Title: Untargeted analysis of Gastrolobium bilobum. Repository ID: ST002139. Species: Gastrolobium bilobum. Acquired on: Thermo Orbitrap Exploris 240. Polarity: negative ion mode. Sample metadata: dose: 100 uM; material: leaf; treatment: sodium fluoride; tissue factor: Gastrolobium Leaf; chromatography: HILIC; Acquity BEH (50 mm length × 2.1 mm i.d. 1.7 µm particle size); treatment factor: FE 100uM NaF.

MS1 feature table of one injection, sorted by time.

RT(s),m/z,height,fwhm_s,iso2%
101,118.931,5.1e5,1,-
101,802.650,8.5e4,2,-
101,718.687,6.2e4,2,-
101,91.000,3.2e5,1,-
101,842.632,6.0e4,1,-
101,801.650,7.8e4,1,-
101,384.840,7.1e4,1,-
101,300.878,6.4e4,1,-
102,632.728,1.5e5,2,-
102,716.689,8.5e4,2,-
102,843.631,7.6e4,1,-
102,758.670,7.2e4,1,-
102,548.766,4.0e5,2,49
102,634.726,1.0e5,2,-
102,800.651,7.4e4,1,-
102,759.670,8.6e4,1,-
102,266.950,6.2e4,1,-
102,885.611,5.3e4,1,-
103,479.141,3.1e5,1,-
103,538.738,5.3e4,1,-
103,454.776,1.0e5,1,-
103,532.793,5.8e4,1,-
103,223.798,5.7e4,1,-
103,286.854,1.4e5,2,-
103,288.084,1.2e5,1,-
103,448.831,9.8e4,2,-
103,98.907,9.8e4,1,-
103,242.078,9.8e4,1,-
103,372.812,9.4e4,1,-
103,288.851,7.5e4,2,-
103,182.999,5.2e4,1,-
103,155.874,1.9e5,1,-
103,370.815,1.3e5,1,-
103,271.106,1.1e5,1,-
103,462.165,1.4e5,1,-
103,354.841,8.8e4,4,-
103,442.813,6.6e4,4,-
103,227.054,5.4e4,1,-
103,100.934,3.2e5,1,-
103,446.191,5.5e4,1,-
104,182.032,2.7e5,1,-
104,68.996,1.1e5,1,-
104,201.038,5.8e4,4,-
104,162.839,8.5e4,3,-
104,133.051,6.3e5,1,-
104,203.022,3.1e5,1,-
104,235.926,2.7e5,14,-
104,160.842,8.5e4,3,-
104,190.842,6.7e4,7,-
104,156.067,1.7e5,1,-
104,249.095,1.2e5,1,-
104,547.167,9.7e4,1,-
104,134.047,8.9e4,7,-
104,300.049,6.5e4,1,-
104,101.934,6.0e4,3,-
104,100.934,4.6e5,5,-
104,144.923,4.4e5,5,-
104,279.083,3.4e5,1,-
104,118.993,3.1e5,2,-
104,385.135,1.2e5,1,-
104,229.937,8.3e4,1,-
104,239.067,6.5e4,1,-
104,237.025,6.1e4,1,-
104,553.157,5.4e4,1,-
104,243.062,5.9e5,1,-
104,197.067,5.0e5,1,-
104,187.038,3.0e5,1,-
104,319.133,1.9e5,1,-
104,143.046,1.9e5,1,-
104,218.031,1.8e5,1,-
104,296.074,1.6e5,1,-
104,411.106,1.6e5,1,-
104,165.022,1.2e5,1,-
104,347.071,1.1e5,1,-
104,365.139,1.1e5,1,-
104,276.018,1.0e5,1,-
104,158.046,7.2e4,2,-
104,375.130,5.3e4,1,-
105,421.135,3.6e5,1,-
105,151.061,3.0e5,1,-
105,195.051,1.7e5,5,-
105,226.996,1.6e5,1,-
105,189.035,1.3e5,1,-
105,172.868,7.7e4,3,-
105,265.054,7.6e4,1,-
105,489.123,6.7e4,1,-
105,327.130,6.7e4,1,-
105,206.049,5.7e4,1,-
105,270.880,1.0e5,4,-
105,145.924,5.7e4,6,-
105,93.008,4.8e5,3,-
105,185.022,1.2e5,5,-
105,327.108,8.2e4,1,-
105,142.051,6.2e4,1,-
105,104.954,6.5e4,5,-
105,102.957,1.8e5,5,-
105,358.851,1.2e5,4,-
105,338.867,6.3e4,3,-
105,226.801,6.0e4,2,-
105,280.908,2.5e5,5,-
105,196.947,1.4e5,6,-
105,170.871,9.1e4,3,-
106,432.857,9.5e4,3,-
106,300.085,8.2e4,1,-
106,192.929,6.4e4,7,-
106,424.826,5.8e4,1,-
106,310.114,2.3e5,1,-
106,155.874,2.0e5,2,-
106,364.870,1.8e5,4,-
106,157.872,1.1e5,3,-
106,341.088,9.2e4,1,-
106,426.839,1.1e5,4,-
106,182.978,5.7e4,5,-
106,274.890,8.8e4,4,-
106,235.072,6.7e4,1,-
106,156.053,6.0e4,2,-
106,348.896,1.8e5,5,-
106,93.008,5.0e5,1,-
106,118.993,3.0e5,2,-
107,434.033,7.0e4,1,-
107,282.084,5.5e5,1,-
107,366.046,1.0e5,1,-
107,223.909,6.8e4,5,-
107,161.046,1.9e5,1,-
107,350.072,1.5e5,1,-
107,187.098,1.3e5,1,-
107,328.090,7.5e4,1,-
107,287.101,7.5e4,1,-
107,329.088,5.6e4,1,-
107,175.061,5.5e4,2,-
107,172.062,5.3e4,2,-
107,229.937,1.9e5,1,-
107,276.018,1.2e5,1,-
107,325.108,1.2e5,1,-
107,87.009,1.1e5,5,-
107,317.021,8.1e4,1,-
107,318.146,7.9e4,1,-
107,183.016,6.2e4,1,-
107,254.906,6.1e4,6,-
107,182.897,5.6e4,5,-
107,356.099,3.5e5,1,-
107,416.883,9.2e4,4,-
107,424.087,7.8e4,1,-
107,196.994,6.7e4,4,-
107,112.015,6.6e4,3,-
107,177.903,6.4e4,4,-
107,227.054,5.8e4,2,-
107,197.067,5.0e5,1,-
107,142.982,2.5e5,7,-
107,208.935,2.1e5,3,-
107,160.062,1.7e5,1,-
107,189.035,1.4e5,1,-
107,174.954,1.1e5,6,-
107,273.891,5.8e4,4,-
107,88.004,5.4e4,9,-
108,151.061,4.7e5,1,-
108,187.038,4.2e5,1,-
108,264.934,3.0e5,5,-
108,342.877,1.7e5,5,-
108,389.112,1.2e5,1,-
108,391.125,1.1e5,1,-
108,379.084,5.4e4,1,-
108,172.958,4.9e5,9,-
108,194.906,1.8e5,3,-
108,265.054,9.3e4,1,-
108,235.954,8.0e4,2,-
108,188.933,6.9e4,7,-
108,243.000,6.3e4,4,-
108,200.953,6.1e4,2,-
108,332.922,2.0e5,4,-
108,68.002,1.2e5,2,-
108,478.852,7.5e4,2,-
108,316.875,5.3e4,2,-
108,180.900,1.6e5,5,-
108,335.891,6.0e4,8,-
108,443.120,2.8e5,1,-
108,410.865,1.7e5,3,-
108,550.142,7.3e4,1,-
108,119.035,3.8e5,1,-
108,533.151,2.5e5,1,-
108,384.072,1.5e5,1,-
108,101.024,1.3e5,2,-
108,310.115,1.1e5,1,-
108,210.983,6.6e4,7,-
108,184.993,5.3e4,9,-
108,146.939,2.6e5,11,-
108,523.123,2.3e5,1,25
108,601.138,7.1e4,1,-
108,232.925,5.5e4,3,-
109,93.008,5.0e5,2,-
109,116.929,2.2e5,9,-
109,354.141,1.2e5,2,-
109,376.125,6.9e4,1,-
109,330.119,3.9e5,1,-
109,366.096,1.5e5,1,-
109,393.115,1.0e5,1,-
109,503.079,8.6e4,1,-
109,208.986,8.1e4,5,-
109,513.034,7.3e4,2,-
109,202.074,7.3e4,1,-
109,254.015,6.8e4,2,-
109,444.112,6.5e4,1,-
109,571.066,6.2e4,1,-
109,368.093,6.0e4,1,-
109,435.091,3.3e5,1,-
109,226.996,3.0e5,2,-
109,233.930,1.2e5,2,-
109,210.931,1.1e5,3,-
109,176.949,8.7e4,3,-
109,451.065,6.6e4,1,-
109,204.085,5.8e4,8,-
109,305.013,9.9e4,3,-
109,210.969,7.5e4,6,-
109,362.073,7.3e4,1,-
109,519.052,6.3e4,1,-
109,227.077,5.5e4,1,-
109,260.966,5.4e4,1,-
109,68.996,2.1e5,5,-
109,229.937,2.0e5,2,-
109,356.073,1.2e5,1,-
109,181.072,1.1e5,1,-
109,163.061,9.6e4,2,-
109,174.017,9.1e4,1,-
109,217.048,6.6e4,1,-
109,245.984,5.8e4,5,-
109,288.085,3.8e5,1,-
109,351.056,2.6e5,1,-
109,129.019,2.4e5,1,-
109,123.902,1.1e5,7,-
109,227.058,8.6e4,3,-
109,326.111,6.1e4,1,-
109,164.037,5.7e4,1,-
109,337.051,5.6e4,1,-
109,187.942,4.3e5,2,-
109,182.046,4.0e5,1,-
109,160.007,1.5e5,1,-
109,99.009,1.1e5,2,-
109,138.056,7.4e4,1,-
109,165.040,6.2e4,3,-
110,188.056,2.7e5,2,-
110,173.009,1.3e5,4,-
110,497.070,7.6e4,2,-
110,204.034,6.6e4,1,-
110,549.083,6.5e4,2,-
110,250.033,6.0e4,1,-
110,345.083,6.3e5,1,10
110,481.096,3.3e5,2,-
110,299.077,2.3e5,1,-
110,335.054,1.2e5,2,-
110,177.077,6.2e4,2,-
110,155.010,5.2e5,1,-
110,111.020,1.5e5,1,-
110,258.075,1.1e5,1,-
110,174.077,2.3e5,1,-
110,222.098,1.2e5,1,-
110,268.104,9.6e4,1,-
110,291.057,7.8e4,1,-
110,367.065,7.3e4,1,-
110,289.060,2.5e5,1,-
110,267.109,1.7e5,1,-
110,219.078,1.4e5,1,-
110,401.167,5.2e4,1,-
110,336.091,5.2e4,1,-
110,332.077,5.6e5,1,-
110,355.104,5.3e5,1,-
110,359.096,3.6e5,1,16
110,345.116,2.2e5,1,18
110,423.091,1.1e5,1,-
110,431.098,8.6e4,1,-
110,401.109,7.9e4,1,-
110,190.888,7.1e4,2,-
110,335.077,5.9e4,1,-
110,341.109,4.8e5,1,-
110,98.972,2.6e5,7,-
110,410.093,2.3e5,1,24
110,333.079,2.2e5,1,-
110,409.096,1.6e5,1,-
110,371.098,7.7e4,3,-
111,269.088,4.0e5,1,-
111,325.093,3.5e5,1,-
111,331.080,2.5e5,1,-
111,358.099,1.8e5,1,-
111,295.103,1.4e5,1,-
111,393.080,7.5e4,1,-
111,173.957,6.1e4,7,-
111,329.088,1.9e5,1,-
111,375.093,1.4e5,1,-
111,259.059,1.4e5,1,-
111,220.960,1.0e5,6,-
111,286.951,9.6e4,3,-
111,217.039,8.2e4,2,-
111,397.075,8.0e4,1,-
111,337.075,7.1e4,1,-
111,248.887,5.9e4,6,-
111,138.860,1.6e5,11,-
111,207.066,6.8e4,1,-
111,316.875,6.6e4,4,-
111,232.925,6.3e4,4,-
111,416.883,5.2e4,3,-
111,306.919,8.8e4,4,-
111,472.833,6.1e4,4,-
111,181.072,6.2e4,2,-
111,383.060,4.2e5,1,-
111,327.130,1.9e5,2,-
111,451.047,1.1e5,1,-
111,495.136,8.2e4,1,-
112,218.963,5.3e5,8,-
112,400.050,8.3e4,1,-
112,236.089,6.7e4,1,-
112,519.035,6.0e4,1,-
112,243.055,5.8e4,3,-
112,278.930,5.5e4,4,-
112,146.966,1.6e5,3,-
112,224.803,1.0e5,3,-
112,104.954,5.9e4,4,-
112,232.764,5.5e4,1,-
112,395.894,5.3e4,4,-
112,197.963,1.5e5,2,-
112,118.993,4.2e5,6,-
112,396.033,1.8e5,1,-
112,294.052,1.4e5,3,-
112,464.020,8.4e4,1,-
112,296.981,1.1e5,11,-
112,208.062,8.6e4,1,-
112,395.117,6.0e4,1,-
112,384.862,6.8e4,4,-
112,285.909,6.2e4,4,-
113,385.114,1.1e5,1,-
113,374.907,5.5e4,4,-
113,462.878,1.4e5,4,-
113,93.021,1.3e5,1,-
113,295.055,7.2e4,3,-
113,144.977,3.5e5,10,-
113,157.062,2.7e5,1,-
113,343.046,1.6e5,3,-
113,126.905,9.1e4,5,-
113,367.907,7.8e4,4,-
113,256.958,6.4e4,1,-
113,326.903,3.9e5,4,-
113,332.922,2.3e5,5,-
113,253.057,9.6e4,1,-
113,254.960,8.9e4,1,-
113,231.099,8.4e4,1,-
113,210.884,7.5e4,2,-
113,112.990,6.9e4,1,-
113,109.041,6.4e4,1,-
113,118.993,4.1e5,1,-
113,258.916,3.1e5,8,-
113,478.852,6.6e4,3,-
113,144.894,5.9e4,2,-
113,242.943,5.8e4,5,-
113,394.891,3.9e5,4,-
113,212.979,2.3e5,8,-
113,299.919,2.3e5,2,-
113,318.980,2.1e5,9,-
113,400.909,1.5e5,5,-
113,168.989,1.2e5,7,-
113,100.905,9.1e4,1,-
113,275.089,6.9e4,1,-
113,166.994,6.1e4,3,-
113,294.982,5.9e4,3,-
113,242.052,4.4e5,4,-
113,68.996,3.2e5,3,-
113,98.907,1.8e5,2,-
113,219.015,1.5e5,14,-
113,188.056,1.1e5,2,-
113,174.956,7.7e4,3,-
113,218.043,7.6e4,2,-
113,267.072,5.6e4,1,-
114,71.014,2.9e5,2,-
114,367.065,2.8e5,1,-
114,75.009,2.4e5,21,-
114,203.056,1.8e5,1,-
114,87.009,1.6e5,2,-
114,435.052,1.2e5,1,-
114,144.992,1.2e5,2,-
114,145.051,1.0e5,2,-
114,237.025,9.4e4,2,-
114,262.976,6.7e4,1,-
114,277.039,6.4e4,1,-
114,184.984,6.3e4,7,-
114,297.083,5.6e4,2,-
114,133.051,3.9e5,2,-
114,143.035,3.0e5,2,-
114,101.024,2.4e5,2,-
114,149.046,2.2e5,1,-
114,193.072,2.0e5,1,-
114,191.056,2.0e5,1,-
114,191.020,1.9e5,1,-
114,491.141,1.8e5,1,-
114,131.035,1.5e5,2,-
114,57.976,9.0e4,3,-
114,261.062,8.5e4,1,-
114,202.074,7.2e4,1,-
114,142.897,7.2e4,2,-
114,205.035,5.8e4,1,-
114,283.104,5.5e4,1,-
114,119.035,4.7e5,2,-
114,161.046,4.7e5,2,-
114,131.071,4.4e5,1,-
